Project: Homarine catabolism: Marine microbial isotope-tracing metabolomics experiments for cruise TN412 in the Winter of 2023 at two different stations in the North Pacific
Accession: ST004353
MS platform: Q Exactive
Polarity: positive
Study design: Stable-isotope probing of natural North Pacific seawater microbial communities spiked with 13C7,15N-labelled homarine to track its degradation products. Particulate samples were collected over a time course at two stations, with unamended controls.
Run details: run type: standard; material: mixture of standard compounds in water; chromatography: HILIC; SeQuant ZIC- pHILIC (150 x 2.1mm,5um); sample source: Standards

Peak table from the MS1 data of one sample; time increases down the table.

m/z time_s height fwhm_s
102.067 841 5.8e4 6
112.051 841 5.1e4 10
69.045 841 3.5e4 8
135.102 842 4.5e4 37
95.050 843 1.7e5 24
143.055 843 4.0e4 21
104.908 843 3.7e4 33
115.956 843 3.2e4 27
120.066 843 3.0e4 16
120.033 844 3.1e4 28
112.087 844 1.5e5 4
122.072 844 9.8e4 4
137.082 844 8.0e4 6
151.097 844 5.8e4 15
108.057 844 3.8e4 8
109.102 844 3.4e4 107
94.546 845 1.4e5 12
91.030 845 3.6e4 10
101.028 845 3.2e4 8
247.961 847 3.0e4 46
95.050 848 1.3e5 6
197.995 849 4.8e4 66
196.961 849 3.6e4 44
290.269 849 3.2e4 12
224.037 850 3.8e4 10
73.077 851 2.4e5 4
141.114 851 1.7e5 6
112.087 851 1.5e5 4
95.050 851 1.3e5 6
97.077 851 9.8e4 4
100.040 851 9.4e4 4
137.082 851 8.6e4 4
269.035 851 3.1e4 16
304.248 852 3.4e4 18
228.232 853 3.8e4 51
101.028 853 3.6e4 11
192.954 855 3.8e4 52
236.074 855 3.6e4 35
171.138 855 3.1e4 23
354.126 856 5.8e4 10
